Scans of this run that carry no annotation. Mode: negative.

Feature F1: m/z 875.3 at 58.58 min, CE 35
weak (up to 15%): 625.7	668.1	727.2	811.1. medium (15 to 50%): 710.1	828.2. strong (over 50%): 727.9	828.8.

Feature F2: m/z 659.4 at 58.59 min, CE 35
weak (up to 15%): 590.0	592.0	612.8	613.8. medium (15 to 50%): 600.4. strong (over 50%): 599.3.

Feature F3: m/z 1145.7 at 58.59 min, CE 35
weak (up to 15%): 842.7	912.6	1076.9	1102.1	1126.4. medium (15 to 50%): 1081.4	1097.6	1098.6	1099.2. strong (over 50%): 1041.3.

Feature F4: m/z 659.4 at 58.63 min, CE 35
weak (up to 15%): 590.0	590.9	592.1	611.7	613.0	613.8. medium (15 to 50%): 600.3. strong (over 50%): 599.3.

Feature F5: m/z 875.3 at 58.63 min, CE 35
weak (up to 15%): 524.8	625.7	668.2	728.9	827.0	828.2. medium (15 to 50%): 710.0. strong (over 50%): 727.8	828.8.

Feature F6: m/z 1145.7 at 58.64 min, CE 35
weak (up to 15%): 631.3	857.3	983.8	1056.3	1076.9	1097.8	1123.9. medium (15 to 50%): 1081.3	1099.0. strong (over 50%): 1041.1.

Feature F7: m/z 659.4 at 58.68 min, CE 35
weak (up to 15%): 589.9	590.8	591.9	611.8	612.9	613.6. medium (15 to 50%): 600.4. strong (over 50%): 599.3.

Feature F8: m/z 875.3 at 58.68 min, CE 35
weak (up to 15%): 524.7	625.6	668.2	728.6	827.1	828.2. medium (15 to 50%): 710.0. strong (over 50%): 727.8	828.8.

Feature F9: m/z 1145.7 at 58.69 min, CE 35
weak (up to 15%): 829.1	930.7	992.8	1007.5	1081.1	1100.5. medium (15 to 50%): 1081.8	1098.4	1099.2. strong (over 50%): 1041.2.

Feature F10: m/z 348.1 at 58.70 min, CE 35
weak (up to 15%): 208.1	279.0	280.7	305.1. medium (15 to 50%): 290.8. strong (over 50%): 207.0	304.0.

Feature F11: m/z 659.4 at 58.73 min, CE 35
weak (up to 15%): 589.8	613.1. medium (15 to 50%): 600.3. strong (over 50%): 599.3.

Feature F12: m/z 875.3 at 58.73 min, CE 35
weak (up to 15%): 524.7	625.9	668.1	729.0	810.4	828.0. medium (15 to 50%): 710.0. strong (over 50%): 727.9	828.7.

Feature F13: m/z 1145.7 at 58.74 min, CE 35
weak (up to 15%): 403.8	766.3	853.3	994.6	1097.7	1099.7	1130.3. medium (15 to 50%): 1081.3	1098.8. strong (over 50%): 1041.1.

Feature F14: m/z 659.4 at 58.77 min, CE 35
weak (up to 15%): 589.8	590.8	592.1	611.9	613.3. medium (15 to 50%): 600.4. strong (over 50%): 599.4.

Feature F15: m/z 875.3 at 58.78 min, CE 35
weak (up to 15%): 524.7	625.7	668.2	709.4	728.8	827.1. medium (15 to 50%): 710.1. strong (over 50%): 727.8	828.7.

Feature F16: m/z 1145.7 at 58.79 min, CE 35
weak (up to 15%): 605.5	1076.3	1097.2	1126.3. medium (15 to 50%): 1107.8	1125.6. strong (over 50%): 1041.4	1081.4	1098.2	1099.0.

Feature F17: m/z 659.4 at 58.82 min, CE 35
weak (up to 15%): 589.9	590.9	591.9	611.9	612.8	613.4. medium (15 to 50%): 600.4. strong (over 50%): 599.4.

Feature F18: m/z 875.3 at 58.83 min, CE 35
weak (up to 15%): 625.2	625.9	668.2	728.6. medium (15 to 50%): 709.9	828.2. strong (over 50%): 727.8	828.8.

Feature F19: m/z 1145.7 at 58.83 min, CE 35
weak (up to 15%): 963.5	991.7	1036.2	1075.6	1081.4	1098.2	1111.9. medium (15 to 50%): 1098.9	1099.7. strong (over 50%): 1041.1.

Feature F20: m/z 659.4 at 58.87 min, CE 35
weak (up to 15%): 589.9	590.9	592.0	611.9	613.3. medium (15 to 50%): 600.3. strong (over 50%): 599.3.

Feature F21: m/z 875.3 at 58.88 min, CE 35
weak (up to 15%): 625.8	668.2	728.4. medium (15 to 50%): 710.0	828.1. strong (over 50%): 727.8	828.8.

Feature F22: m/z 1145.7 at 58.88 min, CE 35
weak (up to 15%): 797.3	922.8	1041.7	1055.6	1061.4	1076.2	1081.3	1099.6. medium (15 to 50%): 1099.0. strong (over 50%): 1041.1.

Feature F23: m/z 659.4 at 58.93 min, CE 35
weak (up to 15%): 590.0	591.1	592.1	613.3. medium (15 to 50%): 600.4. strong (over 50%): 599.3.

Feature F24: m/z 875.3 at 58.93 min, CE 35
weak (up to 15%): 625.7	668.3	728.8	810.7. medium (15 to 50%): 710.0	828.2. strong (over 50%): 727.8	828.9.

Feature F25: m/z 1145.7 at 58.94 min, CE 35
weak (up to 15%): 965.8	1067.3	1076.2. medium (15 to 50%): 857.3	1045.9	1078.5	1081.6	1099.4. strong (over 50%): 1041.2	1098.6.

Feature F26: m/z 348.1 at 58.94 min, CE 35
weak (up to 15%): 208.0	279.0	280.9	305.0. medium (15 to 50%): 290.9. strong (over 50%): 207.0	304.0.

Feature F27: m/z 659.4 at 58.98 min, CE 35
weak (up to 15%): 590.0	590.8	591.9	613.3. medium (15 to 50%): 600.3. strong (over 50%): 599.3.

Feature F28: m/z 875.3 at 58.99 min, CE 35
weak (up to 15%): 625.8	668.2	709.3	728.6	827.4	828.1	829.5. medium (15 to 50%): 710.0. strong (over 50%): 727.8	828.7.

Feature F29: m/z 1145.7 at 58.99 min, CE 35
weak (up to 15%): 1083.5	1097.1	1123.1. medium (15 to 50%): 1024.4	1056.4	1081.3	1097.8	1127.3. strong (over 50%): 1041.4	1099.2.

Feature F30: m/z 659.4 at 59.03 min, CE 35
weak (up to 15%): 589.9	590.8	591.9. medium (15 to 50%): 600.3. strong (over 50%): 599.3.

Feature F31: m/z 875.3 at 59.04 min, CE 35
weak (up to 15%): 524.9	625.7	668.1	709.4	810.6	826.9	829.7. medium (15 to 50%): 710.2. strong (over 50%): 727.8	828.7.

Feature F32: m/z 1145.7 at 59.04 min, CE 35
weak (up to 15%): 857.3	877.4	1057.3	1083.5	1084.6. medium (15 to 50%): 1024.5	1056.3	1081.4	1098.8. strong (over 50%): 1041.3.

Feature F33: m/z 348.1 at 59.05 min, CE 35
weak (up to 15%): 208.1	278.9	305.1	320.9. medium (15 to 50%): 290.8. strong (over 50%): 206.9	304.0.

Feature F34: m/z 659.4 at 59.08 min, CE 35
weak (up to 15%): 590.0	590.9	591.9	613.2	614.0. medium (15 to 50%): 600.4. strong (over 50%): 599.3.

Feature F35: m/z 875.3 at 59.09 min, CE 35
weak (up to 15%): 524.9	625.9	668.1	728.8	810.7	828.2. medium (15 to 50%): 710.1. strong (over 50%): 727.8	828.8.

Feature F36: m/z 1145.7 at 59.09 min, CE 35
weak (up to 15%): 895.3	996.7	1055.8	1056.6	1058.4	1120.1. medium (15 to 50%): 1081.3	1098.1	1099.0. strong (over 50%): 1041.2.

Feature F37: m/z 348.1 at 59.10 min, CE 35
weak (up to 15%): 208.1	278.9	281.0	305.0	320.9. medium (15 to 50%): 290.9. strong (over 50%): 207.0	304.0.

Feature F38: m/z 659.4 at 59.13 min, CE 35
weak (up to 15%): 589.9	613.2. medium (15 to 50%): 600.3. strong (over 50%): 599.3.

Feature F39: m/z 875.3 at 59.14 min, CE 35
weak (up to 15%): 524.8	625.8	668.1	827.3	829.6. medium (15 to 50%): 710.0. strong (over 50%): 727.8	828.7.

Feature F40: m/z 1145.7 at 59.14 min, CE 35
weak (up to 15%): 836.4	857.3	965.7	996.6	1053.6. medium (15 to 50%): 1077.6	1081.4	1098.4	1099.3. strong (over 50%): 1041.1.

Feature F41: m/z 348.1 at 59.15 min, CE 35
weak (up to 15%): 208.0	278.9	280.9	305.1	320.9. medium (15 to 50%): 290.9. strong (over 50%): 206.9	304.0.

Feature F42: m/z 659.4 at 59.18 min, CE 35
weak (up to 15%): 590.0	590.9	592.0	611.8	613.0	613.9. medium (15 to 50%): 600.3. strong (over 50%): 599.3.

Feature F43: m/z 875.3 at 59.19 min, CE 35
weak (up to 15%): 524.7	625.7	668.1	728.5	810.6	828.1. medium (15 to 50%): 710.1. strong (over 50%): 727.8	828.8.

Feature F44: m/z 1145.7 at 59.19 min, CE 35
weak (up to 15%): 857.5	951.7	1024.4	1084.1	1097.1	1100.4. medium (15 to 50%): 1081.4	1098.1. strong (over 50%): 1041.1	1099.2.

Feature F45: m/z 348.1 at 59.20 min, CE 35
weak (up to 15%): 208.1	278.9	280.9	305.1. medium (15 to 50%): 290.9. strong (over 50%): 207.0	304.0.

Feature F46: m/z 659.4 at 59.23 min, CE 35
weak (up to 15%): 590.0	590.9	592.0	613.2	614.0. medium (15 to 50%): 600.3. strong (over 50%): 599.3.

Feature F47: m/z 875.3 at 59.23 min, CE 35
weak (up to 15%): 524.8	625.7	668.2	728.8	827.0	828.1. medium (15 to 50%): 710.1. strong (over 50%): 727.8	828.8.

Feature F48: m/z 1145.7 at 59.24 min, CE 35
weak (up to 15%): 908.8	951.5	988.8	990.5	1097.1	1099.0	1121.4. medium (15 to 50%): 1081.5	1098.4. strong (over 50%): 1041.2.

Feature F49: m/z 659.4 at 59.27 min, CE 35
weak (up to 15%): 589.7	590.7	591.9	612.0	613.1	614.3. medium (15 to 50%): 600.3. strong (over 50%): 599.3.

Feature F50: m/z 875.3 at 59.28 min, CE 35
weak (up to 15%): 524.8	625.8	668.2	728.9	810.6	828.0	829.8. medium (15 to 50%): 710.0. strong (over 50%): 727.9	828.7.

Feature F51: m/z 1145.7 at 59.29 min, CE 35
weak (up to 15%): 765.7	925.4	964.5	1056.2	1078.8. medium (15 to 50%): 1081.5	1097.7	1098.6	1099.4. strong (over 50%): 1041.2.

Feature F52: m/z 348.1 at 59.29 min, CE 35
weak (up to 15%): 208.1	278.9	280.9	305.1. medium (15 to 50%): 290.8. strong (over 50%): 207.0	304.0.

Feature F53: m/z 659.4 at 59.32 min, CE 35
weak (up to 15%): 590.0	591.7	611.6	612.8	613.5	614.5. medium (15 to 50%): 600.3. strong (over 50%): 599.3.

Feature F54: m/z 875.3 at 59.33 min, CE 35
weak (up to 15%): 625.7	668.2	810.7	828.2	829.6. medium (15 to 50%): 710.0. strong (over 50%): 727.8	828.9.

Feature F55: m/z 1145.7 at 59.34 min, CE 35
weak (up to 15%): 857.3	928.1	1076.5. medium (15 to 50%): 1082.3	1099.4	1100.7. strong (over 50%): 1040.9	1041.5	1081.6	1098.4.

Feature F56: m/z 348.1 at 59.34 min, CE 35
weak (up to 15%): 208.1	278.9	281.0	305.0	320.9. medium (15 to 50%): 290.8. strong (over 50%): 207.0	304.0.

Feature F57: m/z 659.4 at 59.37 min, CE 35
weak (up to 15%): 590.0	590.7	591.9	611.8	613.3. medium (15 to 50%): 600.4. strong (over 50%): 599.4.

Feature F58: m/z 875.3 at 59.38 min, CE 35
weak (up to 15%): 524.9	625.7	668.1	728.7	810.4	827.0	828.2. medium (15 to 50%): 709.9. strong (over 50%): 727.8	828.9.

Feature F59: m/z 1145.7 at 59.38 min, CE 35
weak (up to 15%): 549.1	857.4	1026.5	1053.8	1099.5. medium (15 to 50%): 925.3	1081.6	1098.0. strong (over 50%): 1041.1	1098.7.

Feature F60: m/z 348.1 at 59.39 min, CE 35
weak (up to 15%): 208.1	278.9	305.1	320.9. medium (15 to 50%): 290.8. strong (over 50%): 207.0	304.0.

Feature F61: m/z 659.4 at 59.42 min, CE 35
weak (up to 15%): 589.8	590.7	591.9	613.3. medium (15 to 50%): 600.3. strong (over 50%): 599.4.

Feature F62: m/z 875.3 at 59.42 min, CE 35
weak (up to 15%): 525.0	625.8	668.1	827.0	828.2. medium (15 to 50%): 710.0. strong (over 50%): 727.8	828.8.

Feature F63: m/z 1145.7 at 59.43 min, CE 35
weak (up to 15%): 629.4	852.2	857.4	991.3	1008.6. medium (15 to 50%): 1040.7	1081.5	1098.6	1099.2. strong (over 50%): 1041.4.

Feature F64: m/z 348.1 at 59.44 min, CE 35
weak (up to 15%): 208.0	278.9	280.9	305.0	320.8. medium (15 to 50%): 290.8. strong (over 50%): 206.9	304.0.

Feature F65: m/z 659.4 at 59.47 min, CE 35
weak (up to 15%): 589.9	592.0	611.7	613.4. medium (15 to 50%): 600.4. strong (over 50%): 599.3.

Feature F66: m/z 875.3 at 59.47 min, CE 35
weak (up to 15%): 625.4	626.0	668.2	827.0	828.1. medium (15 to 50%): 710.0. strong (over 50%): 727.8	828.8.

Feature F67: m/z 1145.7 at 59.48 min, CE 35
weak (up to 15%): 764.0	1058.1	1076.1	1085.6	1097.6	1102.5	1123.9. medium (15 to 50%): 1081.7. strong (over 50%): 1041.2	1099.0.

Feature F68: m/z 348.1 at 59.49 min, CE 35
weak (up to 15%): 208.1	278.9	281.0	305.1	320.9. medium (15 to 50%): 290.9. strong (over 50%): 207.0	304.0.

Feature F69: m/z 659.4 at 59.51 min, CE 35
weak (up to 15%): 589.9	590.7	592.1. medium (15 to 50%): 600.4. strong (over 50%): 599.3.

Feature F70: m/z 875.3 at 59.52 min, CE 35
weak (up to 15%): 524.8	625.9	668.2	728.9	810.2	827.2. medium (15 to 50%): 710.1	727.3. strong (over 50%): 727.9	828.7.

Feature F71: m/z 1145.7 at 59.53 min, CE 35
weak (up to 15%): 835.7	984.3	1010.3	1068.5	1077.4	1081.6	1087.6	1098.1. medium (15 to 50%): 1099.0. strong (over 50%): 1041.2.

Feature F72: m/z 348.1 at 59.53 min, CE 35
weak (up to 15%): 208.0	278.9	280.9	305.0. medium (15 to 50%): 290.9. strong (over 50%): 207.0	304.0.

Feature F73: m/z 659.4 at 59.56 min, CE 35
weak (up to 15%): 589.8	590.8	592.0	611.7	613.2. medium (15 to 50%): 600.3. strong (over 50%): 599.3.

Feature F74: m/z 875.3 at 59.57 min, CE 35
weak (up to 15%): 524.8	625.7	668.1	727.3	728.7	810.3	829.5. medium (15 to 50%): 710.0. strong (over 50%): 727.9	828.7.

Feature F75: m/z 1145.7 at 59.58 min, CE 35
weak (up to 15%): 712.5	820.2	1101.1	1125.4	1126.3. medium (15 to 50%): 1081.4	1099.3. strong (over 50%): 1040.8	1041.5	1098.4.

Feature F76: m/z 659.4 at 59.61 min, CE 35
weak (up to 15%): 589.9	590.9	591.9	612.9	613.5. medium (15 to 50%): 600.3. strong (over 50%): 599.3.

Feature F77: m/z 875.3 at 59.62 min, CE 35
weak (up to 15%): 625.8	668.0	727.2	728.8	829.8. medium (15 to 50%): 710.0. strong (over 50%): 727.9	828.7.

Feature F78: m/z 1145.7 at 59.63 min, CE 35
weak (up to 15%): 857.5	868.2	992.9	1024.7	1065.8	1097.2. medium (15 to 50%): 1081.4	1099.4. strong (over 50%): 1041.2	1098.7.

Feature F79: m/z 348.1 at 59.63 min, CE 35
weak (up to 15%): 208.0	279.0	281.0	305.1. medium (15 to 50%): 290.9. strong (over 50%): 206.9	304.0.

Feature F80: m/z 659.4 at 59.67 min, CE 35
weak (up to 15%): 589.9	590.9	591.9	613.2	614.0. medium (15 to 50%): 600.3. strong (over 50%): 599.3.

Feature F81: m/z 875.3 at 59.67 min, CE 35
weak (up to 15%): 524.7	625.7	668.2	728.6	810.4	828.0. medium (15 to 50%): 710.0. strong (over 50%): 727.8	828.7.

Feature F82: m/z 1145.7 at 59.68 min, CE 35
weak (up to 15%): 856.9	857.6	1003.5	1005.5	1077.1	1097.4	1113.6. medium (15 to 50%): 1081.4	1098.6. strong (over 50%): 1041.4.

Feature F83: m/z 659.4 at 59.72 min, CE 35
weak (up to 15%): 589.8	591.9	613.2	614.3. medium (15 to 50%): 600.3. strong (over 50%): 599.3.

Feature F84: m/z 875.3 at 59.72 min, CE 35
weak (up to 15%): 625.8	668.2	810.6	827.2. medium (15 to 50%): 709.9. strong (over 50%): 727.9	828.7.

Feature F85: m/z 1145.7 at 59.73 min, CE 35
weak (up to 15%): 1051.9	1067.1	1067.9	1076.6	1081.2	1097.4	1126.6. medium (15 to 50%): 1098.3	1099.1. strong (over 50%): 1041.1.

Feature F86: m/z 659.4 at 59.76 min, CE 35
weak (up to 15%): 589.7	590.8	591.9	611.7	613.0. medium (15 to 50%): 600.3. strong (over 50%): 599.3.

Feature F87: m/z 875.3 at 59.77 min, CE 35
weak (up to 15%): 625.8	668.1	728.8	810.7	827.1. medium (15 to 50%): 710.1. strong (over 50%): 727.8	828.7.

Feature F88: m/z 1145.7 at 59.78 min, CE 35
weak (up to 15%): 847.6	953.8	1008.2	1079.1	1081.4	1096.8	1099.5	1100.8. strong (over 50%): 1041.2	1098.7.

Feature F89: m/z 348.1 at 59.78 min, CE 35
weak (up to 15%): 208.1	278.9	281.0	305.0	320.9. medium (15 to 50%): 290.9. strong (over 50%): 206.9	304.0.

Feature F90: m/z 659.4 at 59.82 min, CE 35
weak (up to 15%): 589.9	590.8	592.1	612.8	613.7. medium (15 to 50%): 600.4. strong (over 50%): 599.3.

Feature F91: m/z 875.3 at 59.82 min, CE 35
weak (up to 15%): 524.9	625.8	668.3	727.3	728.9	810.8	827.2. medium (15 to 50%): 710.0. strong (over 50%): 727.9	828.7.

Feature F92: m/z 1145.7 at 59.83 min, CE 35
weak (up to 15%): 631.2	970.2	979.3	1007.7	1081.2	1097.3	1100.5	1121.4. medium (15 to 50%): 1099.0. strong (over 50%): 1041.3.

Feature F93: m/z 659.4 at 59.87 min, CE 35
weak (up to 15%): 589.9	590.7	592.0	613.2	614.0. medium (15 to 50%): 600.4. strong (over 50%): 599.3.

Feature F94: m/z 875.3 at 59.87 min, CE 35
weak (up to 15%): 625.3	625.9	668.1	709.4	728.8	827.2	828.2. medium (15 to 50%): 710.0. strong (over 50%): 727.8	828.8.

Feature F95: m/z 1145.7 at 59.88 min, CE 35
medium (15 to 50%): 833.1	857.3	921.1	1041.7	1076.6	1099.3	1114.2. strong (over 50%): 1041.0	1081.4	1098.4.

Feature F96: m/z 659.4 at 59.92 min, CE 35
weak (up to 15%): 589.9	590.9	592.0	612.9	613.8. medium (15 to 50%): 600.3. strong (over 50%): 599.3.

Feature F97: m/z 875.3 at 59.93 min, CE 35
weak (up to 15%): 524.9	625.8	668.2	727.2	728.7	810.9	826.8. medium (15 to 50%): 710.1. strong (over 50%): 727.9	828.7.

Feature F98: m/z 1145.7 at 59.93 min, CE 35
weak (up to 15%): 814.8	939.2	1007.6	1041.8	1075.7	1076.7	1081.4. medium (15 to 50%): 1098.7	1099.4. strong (over 50%): 1041.1.

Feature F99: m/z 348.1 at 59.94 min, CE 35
weak (up to 15%): 208.0	279.0	305.1	320.9. medium (15 to 50%): 290.9. strong (over 50%): 207.0	304.1.

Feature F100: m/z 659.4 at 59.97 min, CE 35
weak (up to 15%): 589.8	592.0	612.7	613.6. medium (15 to 50%): 600.4. strong (over 50%): 599.3.
